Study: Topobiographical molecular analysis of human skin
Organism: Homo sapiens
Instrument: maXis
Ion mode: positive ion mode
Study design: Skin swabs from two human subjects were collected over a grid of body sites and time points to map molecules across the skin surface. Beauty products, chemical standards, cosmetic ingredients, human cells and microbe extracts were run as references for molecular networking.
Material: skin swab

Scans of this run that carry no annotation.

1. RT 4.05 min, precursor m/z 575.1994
<peaks>
95.0510, 3%
102.0687, 4%
105.0304, 3%
132.9706, 3%
160.9873, 5%
180.0064, 3%
197.0121, 5%
221.0425, 3%
228.1275, 3%
236.0445, 3%
237.0567, 3%
245.1414, 3%
249.1170, 3%
251.0065, 3%
255.2228, 3%
259.1060, 4%
259.1445, 3%
261.0298, 3%
261.1070, 43%
262.0394, 3%
262.1130, 11%
263.1144, 7%
334.1653, 3%
337.1017, 100%
337.1959, 5%
337.6805, 3%
338.1061, 9%
339.1021, 6%
340.0659, 9%
341.0856, 6%
341.1836, 6%
345.1931, 3%
358.0781, 15%
457.6735, 3%
530.1544, 3%
537.2552, 3%
</peaks>

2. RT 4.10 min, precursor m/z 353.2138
<peaks>
105.0335, 18%
115.1107, 19%
135.0742, 20%
139.0707, 20%
141.0519, 18%
157.1387, 19%
170.1450, 22%
177.0923, 23%
178.9968, 17%
181.1257, 21%
185.0722, 18%
206.0845, 19%
214.0925, 22%
223.0866, 23%
225.1135, 20%
246.0729, 21%
251.0535, 17%
253.0168, 17%
259.1027, 24%
261.2274, 19%
271.1051, 17%
278.1027, 18%
291.0519, 14%
292.0289, 20%
313.3044, 17%
333.6880, 28%
335.0477, 19%
351.1734, 20%
351.2117, 100%
</peaks>

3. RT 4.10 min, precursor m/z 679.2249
<peaks>
102.0606, 3%
145.1041, 3%
149.0656, 4%
160.9875, 3%
199.1401, 3%
249.1419, 3%
259.0899, 4%
276.1566, 3%
279.0816, 3%
287.0458, 3%
313.1672, 3%
321.1370, 3%
333.2052, 3%
337.1016, 44%
338.1057, 10%
347.1942, 3%
353.2221, 5%
365.1329, 100%
366.1377, 13%
367.1383, 6%
370.1941, 4%
373.2299, 3%
379.2148, 3%
388.2384, 3%
389.2733, 3%
391.1349, 3%
427.1406, 3%
482.9719, 3%
502.2143, 3%
522.6822, 3%
530.7585, 4%
558.4882, 4%
558.9676, 4%
585.3500, 3%
588.5339, 3%
640.3777, 3%
</peaks>

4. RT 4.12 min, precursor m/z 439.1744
<peaks>
101.0587, 61%
149.0558, 67%
153.0878, 76%
195.0940, 82%
199.0979, 73%
200.1035, 82%
201.1285, 61%
209.0537, 73%
215.1380, 79%
223.0955, 61%
227.0626, 67%
232.0840, 67%
237.1085, 67%
244.1088, 61%
246.0742, 82%
247.1281, 73%
251.0944, 61%
263.1538, 70%
271.0788, 67%
275.1728, 76%
283.1249, 67%
314.6924, 64%
322.9958, 64%
334.0039, 70%
334.1966, 64%
340.1251, 73%
341.1526, 73%
342.1749, 76%
344.1483, 64%
350.7223, 67%
379.1605, 64%
401.2161, 64%
403.9821, 79%
436.2299, 64%
436.2757, 94%
437.1753, 100%
</peaks>

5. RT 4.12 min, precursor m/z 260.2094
<peaks>
95.0857, 11%
106.0835, 51%
139.0730, 19%
140.0760, 19%
165.0770, 18%
167.1439, 18%
179.0020, 14%
191.0621, 16%
199.1657, 100%
200.1704, 31%
208.0901, 14%
217.0810, 38%
218.0854, 14%
221.0630, 17%
226.0779, 17%
227.1614, 16%
242.1248, 17%
258.1658, 18%
258.2482, 33%
</peaks>

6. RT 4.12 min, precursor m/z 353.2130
<peaks>
109.1034, 20%
128.0533, 23%
137.1315, 22%
144.0092, 23%
151.1066, 21%
165.1307, 26%
166.0568, 19%
168.1385, 19%
173.1325, 28%
183.1380, 22%
192.1023, 21%
202.1024, 22%
205.1238, 21%
209.0807, 24%
217.0787, 21%
219.9736, 19%
223.0799, 24%
228.1122, 20%
231.1098, 20%
235.1563, 22%
257.0935, 26%
258.0960, 22%
279.1081, 28%
295.1492, 23%
299.2347, 19%
303.1093, 23%
313.2903, 21%
314.0543, 26%
317.1554, 26%
333.0526, 26%
335.1823, 21%
335.2368, 20%
343.0869, 20%
349.9223, 23%
351.1815, 47%
351.2079, 100%
</peaks>

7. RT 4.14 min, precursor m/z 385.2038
<peaks>
101.0647, 32%
107.0850, 37%
135.0787, 32%
136.9801, 32%
143.1111, 38%
160.9812, 33%
161.0909, 37%
168.9283, 37%
171.0954, 52%
178.1253, 33%
179.0006, 37%
187.0736, 35%
195.1353, 33%
196.0824, 40%
197.1127, 35%
219.0633, 37%
221.1133, 35%
231.1037, 33%
236.0917, 35%
237.0587, 38%
259.1505, 38%
263.0635, 37%
277.2114, 48%
288.1009, 100%
290.0987, 37%
291.1554, 44%
293.0829, 35%
296.1029, 79%
309.1620, 35%
327.0496, 33%
362.0681, 35%
367.1552, 33%
369.2520, 49%
373.0956, 43%
383.0923, 48%
383.2440, 35%
</peaks>

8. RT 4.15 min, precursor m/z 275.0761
<peaks>
95.0839, 29%
105.0304, 70%
113.0615, 33%
121.1061, 36%
129.0565, 78%
139.1105, 28%
141.0093, 28%
143.0946, 42%
148.0454, 35%
149.1311, 32%
150.0405, 30%
153.0681, 30%
155.1066, 35%
170.9291, 30%
175.1106, 33%
177.0470, 36%
179.1112, 33%
202.1138, 30%
202.9768, 30%
211.1384, 35%
215.0458, 42%
216.1395, 29%
217.0823, 100%
218.0849, 29%
218.9281, 29%
220.9892, 33%
228.9659, 29%
233.0543, 36%
235.1258, 29%
236.1696, 41%
241.0773, 32%
257.0276, 42%
269.0760, 29%
273.0333, 29%
273.0760, 36%
273.1714, 54%
</peaks>

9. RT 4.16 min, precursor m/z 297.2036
<peaks>
105.0675, 6%
109.0984, 6%
120.0789, 4%
134.0962, 4%
146.0684, 5%
150.1241, 5%
161.0928, 9%
177.0907, 15%
178.1193, 5%
179.1152, 4%
195.1470, 76%
196.1500, 13%
213.1586, 5%
257.2458, 5%
259.1122, 3%
275.2557, 3%
279.2043, 100%
280.2081, 24%
281.2081, 5%
</peaks>

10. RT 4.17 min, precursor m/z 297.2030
<peaks>
91.0530, 5%
95.0839, 6%
105.0304, 19%
109.0287, 5%
109.0979, 6%
111.0789, 5%
120.0815, 8%
122.0979, 7%
135.0984, 8%
136.0726, 8%
147.1180, 6%
150.1273, 8%
161.0951, 6%
163.0762, 8%
174.0783, 5%
177.0896, 19%
178.1188, 5%
195.1468, 100%
196.1520, 17%
206.9703, 6%
209.0182, 5%
213.1578, 11%
218.0876, 5%
235.1015, 5%
239.2400, 8%
243.1129, 5%
248.0824, 5%
257.2426, 34%
258.2459, 13%
259.1604, 9%
277.1752, 5%
279.0551, 6%
279.1515, 5%
279.2044, 71%
280.2048, 31%
295.1886, 5%
</peaks>

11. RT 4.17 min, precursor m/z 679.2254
<peaks>
243.0912, 4%
337.1018, 38%
338.1016, 4%
365.1327, 100%
366.1342, 20%
367.1332, 5%
487.1757, 3%
501.0344, 3%
559.5790, 3%
</peaks>

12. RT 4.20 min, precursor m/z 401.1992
<peaks>
101.0577, 11%
101.0948, 6%
105.0349, 10%
105.0671, 5%
109.0983, 6%
111.0417, 20%
121.0799, 6%
157.0156, 11%
163.0733, 7%
165.0885, 6%
174.0783, 6%
183.0976, 19%
185.0101, 5%
186.1015, 6%
192.1410, 7%
195.1150, 5%
201.1101, 100%
202.1141, 10%
203.0137, 5%
217.0830, 5%
219.1231, 6%
227.1255, 6%
229.0895, 17%
229.1442, 13%
231.0797, 6%
245.1444, 10%
255.1595, 14%
273.1657, 11%
274.1686, 6%
275.0667, 9%
306.1388, 6%
311.1440, 12%
363.2194, 5%
385.1109, 6%
387.2598, 5%
399.2985, 11%
</peaks>

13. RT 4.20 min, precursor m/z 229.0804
<peaks>
99.0423, 15%
105.0310, 37%
111.0443, 15%
113.9618, 16%
123.0083, 16%
125.0497, 19%
127.1304, 17%
131.0836, 15%
143.0209, 15%
147.0343, 22%
149.0567, 26%
156.0589, 16%
157.0166, 17%
165.0362, 15%
167.0010, 15%
168.1437, 23%
174.0674, 38%
178.9942, 14%
183.0770, 35%
185.0117, 60%
187.1199, 28%
191.0402, 15%
193.0599, 44%
196.1049, 19%
201.1100, 17%
202.0656, 100%
203.0205, 29%
204.0212, 14%
207.0218, 18%
208.0962, 21%
209.0738, 17%
209.1542, 23%
210.1516, 17%
211.0950, 28%
221.0307, 28%
227.1237, 19%
</peaks>

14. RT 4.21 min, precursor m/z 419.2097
<peaks>
101.0581, 6%
111.0425, 8%
129.0532, 6%
201.1104, 100%
202.1144, 11%
273.1671, 28%
274.1694, 5%
291.1771, 3%
401.2144, 57%
402.2179, 14%
</peaks>

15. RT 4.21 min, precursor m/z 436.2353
<peaks>
101.0580, 5%
111.0415, 11%
129.0507, 4%
201.1102, 100%
202.1128, 18%
219.1199, 4%
273.1673, 29%
274.1708, 7%
291.1786, 7%
292.1777, 4%
329.1586, 7%
377.1536, 11%
401.2140, 74%
402.2184, 21%
419.2213, 10%
420.2254, 4%
436.2393, 4%
</peaks>

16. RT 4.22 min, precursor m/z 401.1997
<peaks>
105.0310, 49%
111.0420, 64%
126.0968, 49%
143.1065, 47%
147.0335, 47%
149.0559, 44%
157.0141, 51%
158.0671, 49%
163.0678, 44%
179.1058, 58%
182.0902, 53%
183.0986, 100%
185.1101, 76%
189.0968, 49%
196.0408, 58%
197.0107, 51%
201.1067, 71%
230.0984, 82%
230.1407, 49%
238.0953, 56%
249.0383, 49%
255.1491, 44%
267.1196, 47%
270.8433, 58%
287.0862, 49%
287.1940, 47%
303.1812, 56%
304.1329, 47%
305.1353, 56%
329.1529, 56%
341.0829, 47%
347.2164, 56%
382.2912, 44%
399.0661, 49%
399.2528, 47%
399.3029, 80%
</peaks>

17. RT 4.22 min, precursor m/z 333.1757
<peaks>
101.0575, 7%
105.0315, 10%
106.0359, 3%
111.0441, 7%
115.0733, 100%
116.0756, 8%
129.0538, 6%
149.0581, 34%
150.0608, 5%
201.1099, 40%
202.1132, 10%
273.1669, 13%
315.1789, 8%
316.1818, 3%
</peaks>

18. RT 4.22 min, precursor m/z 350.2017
<peaks>
105.0317, 3%
111.0411, 7%
115.0739, 100%
116.0764, 9%
129.0534, 4%
133.0815, 3%
151.0773, 3%
183.1004, 7%
201.1102, 50%
202.1141, 3%
229.0892, 8%
273.1670, 26%
274.1673, 4%
277.2247, 4%
315.1794, 16%
316.1814, 7%
333.1870, 6%
350.2023, 5%
</peaks>

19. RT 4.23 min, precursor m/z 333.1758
<peaks>
101.0542, 5%
105.0314, 28%
105.0671, 4%
111.0427, 11%
113.0975, 8%
115.0735, 100%
116.0783, 10%
117.0708, 4%
117.1009, 6%
119.0495, 4%
129.0527, 18%
149.0579, 93%
150.0618, 12%
151.0969, 4%
153.0272, 5%
177.0879, 6%
179.0007, 4%
183.0972, 17%
191.1803, 5%
193.1205, 4%
197.0135, 4%
201.1095, 17%
202.1101, 4%
220.0533, 4%
236.0901, 5%
246.0978, 5%
256.1191, 4%
258.1020, 4%
265.0764, 4%
273.1718, 7%
274.1724, 5%
274.2239, 4%
276.1764, 5%
301.0873, 4%
313.2798, 5%
315.1751, 16%
</peaks>

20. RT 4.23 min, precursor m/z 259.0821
<peaks>
94.0322, 44%
101.0600, 46%
109.1034, 39%
111.0454, 43%
112.0470, 44%
123.0436, 35%
129.0541, 78%
137.0547, 56%
156.0937, 54%
160.0555, 50%
163.0725, 48%
168.1050, 41%
168.1592, 39%
171.0960, 78%
178.9968, 37%
201.1084, 37%
203.1496, 41%
207.1419, 37%
211.0633, 39%
217.0836, 100%
225.1373, 35%
236.0963, 41%
243.1500, 87%
247.0781, 39%
257.2722, 37%
</peaks>

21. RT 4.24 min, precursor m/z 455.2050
<peaks>
105.0304, 20%
128.9639, 27%
141.0896, 25%
141.1109, 20%
144.0856, 22%
150.0625, 22%
177.0841, 35%
180.8048, 21%
189.0175, 21%
201.0778, 21%
214.0430, 21%
227.0596, 21%
232.0841, 22%
259.0931, 40%
259.1505, 69%
260.1572, 21%
261.1068, 100%
262.1092, 33%
262.1454, 24%
263.0765, 21%
263.1184, 29%
275.0361, 21%
320.0228, 24%
330.0986, 23%
353.6513, 28%
367.2354, 23%
375.7808, 24%
376.6948, 25%
391.3236, 26%
394.2157, 22%
401.1699, 31%
413.2595, 23%
417.2297, 35%
453.1715, 27%
453.2068, 21%
453.2759, 25%
</peaks>

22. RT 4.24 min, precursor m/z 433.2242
<peaks>
97.0991, 9%
105.0319, 10%
107.0835, 6%
125.0925, 14%
141.0235, 7%
149.1020, 6%
172.1008, 10%
189.1081, 8%
190.1151, 6%
201.1096, 9%
227.1259, 80%
228.1283, 8%
235.1521, 7%
239.1197, 8%
241.1082, 6%
245.1357, 100%
246.1378, 12%
247.1448, 8%
261.1003, 8%
262.1389, 7%
276.1764, 7%
283.0915, 6%
286.1606, 6%
295.1583, 6%
298.0597, 9%
314.1848, 6%
325.0502, 6%
334.1021, 6%
340.1142, 7%
372.3125, 6%
376.1740, 6%
397.2173, 29%
398.2138, 19%
414.2809, 6%
415.2289, 55%
416.2351, 14%
</peaks>

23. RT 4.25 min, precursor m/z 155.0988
<peaks>
95.0472, 9%
95.0849, 8%
97.9909, 6%
105.0300, 6%
107.0842, 4%
109.1000, 100%
110.1036, 17%
119.0836, 9%
121.0231, 3%
127.1134, 3%
137.0933, 22%
138.0996, 6%
147.0308, 6%
</peaks>

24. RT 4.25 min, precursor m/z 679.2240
<peaks>
335.0963, 4%
337.1013, 55%
338.1061, 12%
339.1096, 3%
365.1344, 100%
366.1364, 26%
367.1371, 5%
368.1403, 6%
</peaks>

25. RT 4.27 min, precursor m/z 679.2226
<peaks>
335.0916, 3%
337.1024, 69%
338.1050, 12%
339.1023, 8%
365.1332, 100%
366.1371, 24%
</peaks>

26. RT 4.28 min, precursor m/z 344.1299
<peaks>
104.9082, 3%
105.0319, 29%
106.0342, 9%
113.0574, 4%
163.0738, 100%
164.0776, 14%
164.1003, 3%
202.1196, 3%
211.0259, 3%
232.0843, 3%
265.0960, 3%
327.0725, 3%
333.1836, 4%
341.2336, 3%
342.1912, 3%
</peaks>

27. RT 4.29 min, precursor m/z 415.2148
<peaks>
98.1028, 11%
107.0819, 9%
111.0454, 9%
121.0296, 11%
125.0940, 20%
141.0543, 9%
142.0572, 10%
153.0934, 10%
164.0824, 11%
171.1004, 36%
177.1212, 10%
183.1004, 10%
183.1381, 9%
189.1094, 40%
190.1153, 20%
199.0984, 10%
213.0436, 10%
217.0826, 18%
218.0850, 11%
223.0935, 20%
227.1251, 100%
228.1270, 16%
232.0842, 13%
240.0937, 10%
247.0532, 10%
261.1080, 16%
294.1529, 14%
305.0753, 9%
305.1656, 10%
306.0623, 9%
318.1219, 19%
352.2843, 11%
379.1685, 10%
397.2180, 22%
412.2521, 10%
413.3185, 11%
</peaks>

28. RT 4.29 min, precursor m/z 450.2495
<peaks>
125.0918, 5%
171.0971, 4%
189.1099, 4%
227.0562, 4%
227.1271, 64%
228.1301, 7%
229.1346, 3%
245.1363, 46%
246.1377, 6%
397.2202, 22%
398.2244, 14%
415.2292, 100%
416.2329, 20%
417.2437, 6%
</peaks>

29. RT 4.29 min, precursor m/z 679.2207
<peaks>
109.0972, 3%
116.0598, 4%
169.0163, 3%
178.9983, 4%
203.0704, 3%
209.0460, 3%
221.1311, 4%
227.0660, 3%
229.0261, 4%
245.0668, 3%
276.0840, 4%
277.1620, 4%
315.1653, 3%
329.1674, 4%
337.1022, 59%
337.1635, 4%
338.1021, 16%
362.1101, 4%
363.2232, 4%
365.1326, 100%
366.1376, 26%
367.1338, 7%
371.2009, 4%
430.1721, 4%
471.1860, 6%
483.1381, 3%
487.1844, 4%
504.2661, 4%
521.2924, 5%
553.0281, 4%
572.0972, 3%
572.3255, 3%
578.5637, 4%
583.7207, 4%
629.3671, 4%
636.5900, 4%
</peaks>

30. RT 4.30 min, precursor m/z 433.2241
<peaks>
125.0941, 11%
171.0995, 10%
172.1008, 4%
189.1078, 4%
217.0846, 3%
227.1262, 84%
228.1286, 11%
233.1333, 3%
245.1364, 62%
246.1401, 10%
261.1067, 5%
397.2181, 36%
398.2184, 5%
399.1968, 5%
400.2094, 4%
413.1591, 4%
415.2303, 100%
416.2333, 26%
417.2333, 4%
</peaks>
